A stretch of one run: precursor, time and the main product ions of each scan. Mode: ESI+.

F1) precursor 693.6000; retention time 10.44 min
351.2885 = 100
352.2910 = 20
353.2944 = 6
363.2876 = 14
364.2939 = 5
365.3070 = 56
366.3069 = 12
691.5215 = 11

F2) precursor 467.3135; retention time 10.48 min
98.9826 = 10
116.9957 = 6
127.0124 = 14
129.0895 = 5
155.0115 = 10
183.0413 = 100
201.0535 = 6
264.2848 = 6
280.2481 = 5
341.3073 = 97
342.3072 = 25
343.3238 = 13
449.3092 = 33
450.3074 = 12
451.3191 = 8
465.2393 = 6
465.3669 = 15
467.3175 = 15

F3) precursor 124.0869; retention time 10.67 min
123.0818 = 2
123.1000 = 2
123.9609 = 3
124.0394 = 73
124.0864 = 100

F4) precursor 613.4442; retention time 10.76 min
118.0850 = 6
189.1571 = 8
252.2342 = 4
261.1051 = 6
289.1781 = 4
321.2032 = 6
334.2158 = 6
351.1848 = 5
577.4085 = 5
593.4116 = 4
595.4325 = 4
596.4365 = 5
610.3353 = 5
610.4403 = 5
610.4926 = 8
611.4380 = 35
611.5013 = 18
613.4418 = 100

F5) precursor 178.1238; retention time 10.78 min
119.0489 = 41
121.0415 = 5
136.0855 = 5
178.1244 = 100

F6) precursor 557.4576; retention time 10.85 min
76.0301 = 10
107.0813 = 10
121.0999 = 12
131.0859 = 12
133.1006 = 15
139.1112 = 10
149.0952 = 10
184.0726 = 10
195.7840 = 11
233.1534 = 13
265.2788 = 13
277.2163 = 11
371.0978 = 14
473.3542 = 18
521.4382 = 11
554.3871 = 12
555.4196 = 23
557.4523 = 100

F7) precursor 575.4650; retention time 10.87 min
134.1042 = 18
137.1312 = 17
147.1162 = 16
159.1153 = 19
163.1139 = 17
179.1164 = 16
211.1217 = 18
277.2172 = 31
279.2363 = 60
375.3274 = 36
389.3456 = 24
460.3373 = 20
460.3901 = 17
541.4649 = 16
557.4601 = 100
558.4615 = 52
559.4569 = 24
573.4514 = 86

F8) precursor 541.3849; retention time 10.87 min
133.1047 = 6
179.0771 = 4
192.1153 = 5
219.1352 = 7
247.1604 = 8
280.2309 = 4
282.2791 = 14
283.2739 = 7
300.2874 = 17
318.2168 = 13
347.2695 = 5
369.2075 = 5
504.4319 = 4
525.3929 = 5
525.4806 = 7
538.4077 = 5
539.3678 = 18
541.3853 = 100

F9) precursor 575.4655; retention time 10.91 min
277.2149 = 45
278.2187 = 21
279.2350 = 60
305.2506 = 32
375.3286 = 27
389.3513 = 27
391.3616 = 40
392.3702 = 22
403.3547 = 22
461.3635 = 27
463.3768 = 36
555.4339 = 27
556.4415 = 28
557.4634 = 86
558.4574 = 48
559.4647 = 48
573.4499 = 73
575.4729 = 100

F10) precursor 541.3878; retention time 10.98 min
109.1009 = 4
124.0525 = 4
177.0887 = 4
240.2789 = 5
262.1527 = 7
263.1646 = 7
279.2280 = 6
300.2902 = 19
307.2647 = 6
330.2610 = 5
367.3298 = 5
521.4148 = 5
523.3572 = 5
538.4138 = 8
538.4847 = 6
539.3694 = 26
539.4272 = 9
541.3856 = 100

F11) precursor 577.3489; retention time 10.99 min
204.0897 = 3
259.2398 = 1
277.2151 = 2
279.2330 = 4
282.2830 = 1
391.3558 = 3
392.3561 = 2
445.3704 = 1
557.4562 = 11
558.4716 = 3
559.4713 = 5
561.4894 = 1
574.4178 = 2
574.4484 = 2
575.3665 = 2
575.3980 = 2
575.4703 = 6
577.3488 = 100

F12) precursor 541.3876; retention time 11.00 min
178.1053 = 4
187.1111 = 4
189.1278 = 4
203.1446 = 5
247.1303 = 4
257.1427 = 4
262.1531 = 7
282.2845 = 8
300.2923 = 7
392.8004 = 5
409.2679 = 6
504.4004 = 5
538.3552 = 6
538.3956 = 7
539.3228 = 4
539.3698 = 30
539.4478 = 6
541.3868 = 100

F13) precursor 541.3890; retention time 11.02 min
124.0250 = 5
142.1663 = 6
195.1373 = 9
234.1227 = 7
262.1572 = 11
263.1602 = 5
264.1565 = 5
279.2329 = 7
283.2935 = 7
300.2874 = 5
331.2754 = 7
370.2492 = 7
373.3036 = 5
404.2655 = 6
525.3990 = 5
526.3895 = 6
539.3723 = 60
541.3884 = 100

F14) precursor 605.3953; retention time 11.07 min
81.0680 = 7
117.0699 = 6
123.1184 = 6
173.1358 = 8
184.0737 = 8
251.2158 = 6
253.2193 = 6
264.1638 = 7
584.4761 = 7
587.4076 = 6
591.4570 = 6
602.4232 = 10
602.4584 = 8
602.5011 = 7
603.3635 = 13
603.4164 = 8
603.4930 = 13
605.4030 = 100

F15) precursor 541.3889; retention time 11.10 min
189.1273 = 6
203.1429 = 4
205.1612 = 3
233.1855 = 3
234.1188 = 6
282.2556 = 3
285.0159 = 4
290.1849 = 6
296.2673 = 4
301.2946 = 3
318.2185 = 4
400.2682 = 3
476.1734 = 4
521.4238 = 5
523.4764 = 4
525.4156 = 4
539.3708 = 17
541.3885 = 100

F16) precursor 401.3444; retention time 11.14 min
86.0964 = 15
115.0748 = 7
129.1018 = 9
133.1057 = 8
139.0841 = 6
161.1349 = 7
172.1453 = 9
181.0301 = 8
215.1779 = 9
227.0333 = 8
227.2063 = 7
233.2332 = 7
250.1896 = 7
326.7696 = 7
327.1477 = 10
331.7298 = 7
390.2493 = 8
401.3449 = 100

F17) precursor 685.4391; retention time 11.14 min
138.1359 = 4
184.0757 = 18
193.1198 = 5
264.2768 = 6
299.2565 = 5
300.3001 = 5
327.0813 = 5
389.2631 = 4
496.2790 = 5
623.4292 = 4
645.4365 = 5
666.5674 = 5
680.1495 = 4
682.5528 = 5
683.4096 = 8
683.4989 = 18
683.5576 = 16
685.4413 = 100

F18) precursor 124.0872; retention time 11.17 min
123.0924 = 11
124.0385 = 79
124.0865 = 100
124.1201 = 1

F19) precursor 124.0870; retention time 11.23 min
115.9632 = 2
124.0878 = 100

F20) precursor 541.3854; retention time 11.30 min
86.0961 = 3
121.8979 = 2
123.0469 = 2
138.0524 = 3
152.1101 = 2
153.0544 = 2
163.0707 = 8
217.0543 = 3
223.1558 = 2
255.1788 = 3
318.2223 = 3
363.8517 = 2
504.3430 = 3
538.3904 = 3
539.3363 = 6
539.3710 = 5
539.4117 = 4
541.3882 = 100

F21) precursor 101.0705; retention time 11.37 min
79.9967 = 5
81.9951 = 6
94.9437 = 4
101.0702 = 100

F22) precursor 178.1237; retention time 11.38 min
78.9459 = 9
80.1100 = 11
109.0998 = 8
119.0486 = 32
120.0531 = 16
138.1117 = 9
178.1247 = 100

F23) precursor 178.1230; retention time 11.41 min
119.0504 = 15
121.0991 = 11
135.9239 = 10
149.0896 = 7
150.1048 = 5
178.1255 = 100

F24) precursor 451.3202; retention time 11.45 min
83.0863 = 21
85.0955 = 13
98.9834 = 24
125.1227 = 8
127.0151 = 17
154.0835 = 9
155.0108 = 48
157.0121 = 8
173.1271 = 9
183.0418 = 100
184.0471 = 8
189.1575 = 10
214.1348 = 10
253.2561 = 9
327.2992 = 8
345.2189 = 8
449.2940 = 15
451.3249 = 31

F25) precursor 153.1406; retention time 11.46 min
112.0999 = 11
124.0849 = 8
126.1052 = 4
153.1393 = 100

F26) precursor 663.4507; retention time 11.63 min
327.0790 = 9
364.2638 = 15
383.1366 = 25
439.2044 = 23
440.2020 = 10
495.2685 = 41
496.2751 = 20
521.4932 = 9
551.3338 = 38
552.3276 = 17
607.3939 = 27
608.3958 = 13
660.4461 = 16
660.5733 = 10
661.3874 = 8
661.4427 = 11
661.5310 = 25
663.4582 = 100

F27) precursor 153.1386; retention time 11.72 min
94.0598 = 5
112.0796 = 17
114.0912 = 11
125.0718 = 15
153.1375 = 100

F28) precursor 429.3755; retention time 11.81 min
81.0690 = 4
130.9995 = 3
135.1160 = 4
157.0996 = 2
159.1197 = 2
162.0988 = 3
163.1159 = 4
171.1201 = 3
175.1104 = 6
177.1668 = 2
189.1311 = 3
201.1677 = 3
235.2480 = 2
359.1935 = 3
393.3558 = 3
411.3661 = 13
427.3144 = 4
429.3749 = 100

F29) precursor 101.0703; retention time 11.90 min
79.9957 = 7
88.0021 = 8
88.9995 = 9
98.0091 = 10
101.0704 = 100

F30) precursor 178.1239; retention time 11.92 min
111.0916 = 12
123.1202 = 11
125.0822 = 10
139.0841 = 5
150.0689 = 12
155.9305 = 7
161.1122 = 12
178.1246 = 100

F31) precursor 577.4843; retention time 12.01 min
135.1209 = 24
167.1418 = 22
245.2329 = 27
279.2333 = 46
293.2447 = 30
352.2623 = 49
391.3612 = 45
543.4864 = 26
557.4576 = 24
559.4810 = 83
560.4779 = 32
561.4941 = 30
574.4401 = 38
574.4814 = 29
574.4999 = 28
575.3800 = 26
575.4689 = 100
577.4897 = 85

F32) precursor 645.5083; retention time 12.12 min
101.0703 = 4
140.1505 = 3
287.2345 = 3
319.2278 = 4
322.1874 = 3
335.1973 = 3
340.2743 = 3
363.2591 = 3
614.4024 = 3
625.4890 = 8
627.4935 = 4
641.4645 = 3
642.4802 = 55
643.2904 = 3
643.3795 = 5
643.4946 = 65
643.5880 = 5
645.5045 = 100

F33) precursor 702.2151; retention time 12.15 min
184.0752 = 18
186.0764 = 21
223.0644 = 27
225.0465 = 27
285.0070 = 20
299.0643 = 35
355.0728 = 52
356.0847 = 23
359.0326 = 32
371.1027 = 100
372.1061 = 28
373.1041 = 19
429.0881 = 31
430.0930 = 23
445.1227 = 57
698.9606 = 26
699.5145 = 61
700.5197 = 25

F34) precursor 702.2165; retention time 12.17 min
184.0725 = 27
223.0645 = 28
225.0471 = 34
281.0536 = 17
285.0104 = 27
299.0670 = 43
300.0635 = 12
355.0717 = 32
356.0726 = 13
371.1032 = 100
372.0999 = 20
429.0894 = 29
445.1231 = 37
446.1164 = 17
447.1202 = 18
699.5246 = 27
700.5218 = 17
702.2136 = 17

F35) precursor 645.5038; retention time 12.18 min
138.0075 = 3
181.1177 = 3
251.0898 = 4
270.9753 = 3
300.3001 = 3
365.2684 = 3
377.1389 = 3
426.2712 = 4
479.3032 = 4
625.4748 = 5
627.4825 = 5
642.4035 = 4
642.4798 = 37
643.3754 = 3
643.4923 = 66
643.5970 = 5
643.6402 = 3
645.5081 = 100

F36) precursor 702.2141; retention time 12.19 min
184.0749 = 27
223.0635 = 22
225.0426 = 23
285.0091 = 18
297.0810 = 24
299.0623 = 35
355.0695 = 47
359.0374 = 22
371.1014 = 100
372.1046 = 35
373.0940 = 18
429.0998 = 16
430.0893 = 16
445.1214 = 55
447.1189 = 21
698.9672 = 16
699.5276 = 43
700.5167 = 27

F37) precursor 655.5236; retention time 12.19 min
81.0698 = 4
135.0796 = 8
163.1456 = 5
177.1689 = 5
217.1881 = 6
261.1779 = 5
275.1701 = 5
335.3014 = 5
341.3177 = 5
349.1162 = 5
467.3908 = 5
501.4117 = 5
565.4744 = 5
572.4951 = 6
594.5306 = 5
652.5286 = 8
653.5203 = 9
655.5250 = 100

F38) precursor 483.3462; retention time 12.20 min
142.1196 = 7
190.9269 = 12
216.0767 = 7
235.0642 = 15
246.1779 = 8
258.0822 = 8
286.8843 = 7
314.2968 = 8
351.2850 = 12
453.9280 = 10
461.2818 = 9
462.3213 = 6
463.4203 = 10
468.3222 = 28
474.1010 = 7
481.2498 = 7
481.3761 = 7
483.3453 = 100

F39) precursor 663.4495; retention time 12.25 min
101.0692 = 8
307.2661 = 11
319.2592 = 10
327.0789 = 11
383.1463 = 19
439.2008 = 25
495.2672 = 31
496.2624 = 15
502.4975 = 9
523.4705 = 9
551.3321 = 34
552.3414 = 18
607.3961 = 27
628.5329 = 10
660.5178 = 20
661.4180 = 9
661.5187 = 16
663.4542 = 100

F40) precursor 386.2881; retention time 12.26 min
77.0385 = 4
106.0649 = 100
107.0687 = 13
124.0760 = 4
161.1313 = 4
231.0464 = 4
256.2142 = 6
282.1631 = 5
309.2714 = 4
323.2237 = 5
336.2093 = 6
347.7232 = 5
386.2936 = 12

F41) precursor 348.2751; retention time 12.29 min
106.0640 = 100
107.0641 = 17
117.8670 = 9
144.9773 = 8
168.0754 = 8
174.9873 = 10
185.1110 = 10
186.0144 = 8
229.0099 = 14
282.1592 = 9
291.1764 = 9
314.2975 = 8
326.2079 = 14
326.7162 = 8
327.2151 = 11
338.2416 = 14
346.3352 = 11
348.2753 = 27

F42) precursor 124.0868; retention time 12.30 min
123.0907 = 16
124.0394 = 25
124.0867 = 100

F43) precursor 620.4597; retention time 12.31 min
123.1185 = 25
255.2168 = 18
257.2092 = 100
258.2138 = 32
271.2257 = 32
279.2368 = 41
307.2648 = 26
334.2470 = 21
339.1602 = 18
364.2608 = 46
479.4493 = 52
617.4691 = 42
617.5129 = 31
617.5602 = 31
618.3806 = 35
618.4329 = 21
618.4990 = 29
620.4663 = 68

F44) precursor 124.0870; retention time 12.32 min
115.9637 = 1
124.0867 = 100

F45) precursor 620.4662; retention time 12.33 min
97.0641 = 21
123.1163 = 25
257.2136 = 100
271.2263 = 40
279.2310 = 33
334.2391 = 25
339.1603 = 29
344.2303 = 34
364.2656 = 69
365.2630 = 27
479.4491 = 33
480.4525 = 28
602.4894 = 27
617.4038 = 46
617.5035 = 56
617.5457 = 37
618.4742 = 67
620.4583 = 81

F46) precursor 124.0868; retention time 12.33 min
83.0578 = 1
124.0870 = 100

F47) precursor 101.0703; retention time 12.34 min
98.0076 = 7
101.0700 = 100

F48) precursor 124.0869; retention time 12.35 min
83.0639 = 1
124.0869 = 100

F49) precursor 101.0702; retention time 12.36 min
92.6575 = 11
101.0707 = 100

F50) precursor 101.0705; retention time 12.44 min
98.0057 = 5
98.9991 = 5
101.0700 = 100

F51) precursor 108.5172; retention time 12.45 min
97.0083 = 100

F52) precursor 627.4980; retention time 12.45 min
115.0858 = 8
317.2086 = 5
330.2513 = 6
346.2486 = 6
365.3227 = 6
383.3239 = 4
609.4791 = 7
624.4694 = 19
625.4802 = 100
625.5568 = 26
627.4942 = 70

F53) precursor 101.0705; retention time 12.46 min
76.9248 = 6
93.0573 = 5
101.0700 = 100

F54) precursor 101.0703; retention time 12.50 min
100.0615 = 7
100.0759 = 20
100.1115 = 5
101.0711 = 100

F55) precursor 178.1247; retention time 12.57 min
150.0845 = 9
153.9343 = 7
178.1232 = 100

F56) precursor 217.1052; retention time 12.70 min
86.0926 = 12
117.0301 = 9
147.0958 = 9
217.1049 = 100

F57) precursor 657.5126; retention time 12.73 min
275.1675 = 4
569.4946 = 5
654.4626 = 4
654.5131 = 22
655.5289 = 100
657.5184 = 83

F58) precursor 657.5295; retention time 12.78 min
132.1033 = 6
137.0666 = 5
175.1475 = 5
332.9204 = 5
347.2585 = 5
401.1993 = 4
447.3800 = 5
447.4650 = 4
617.3978 = 5
654.4531 = 5
654.5214 = 26
654.6063 = 5
655.4366 = 9
655.5272 = 100

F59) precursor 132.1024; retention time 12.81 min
86.0952 = 97
109.0157 = 4
111.0163 = 5
120.0245 = 8
121.0236 = 5
132.1037 = 100

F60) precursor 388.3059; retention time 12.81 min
106.0638 = 100
107.0673 = 16
388.3054 = 14

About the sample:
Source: Mus musculus
MS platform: maXis
Preparation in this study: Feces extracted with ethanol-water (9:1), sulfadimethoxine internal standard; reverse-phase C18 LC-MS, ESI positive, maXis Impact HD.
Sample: strain: C57Bl/6; extract: ethanol-water (9:1); health: obese no IgA; material: feces; time: 11 months; treatment: high-fat diet; genotype: Iga knockout; antibiotics: none; method: reverse phase C18, ESI positive, maXis Impact HD
Dataset: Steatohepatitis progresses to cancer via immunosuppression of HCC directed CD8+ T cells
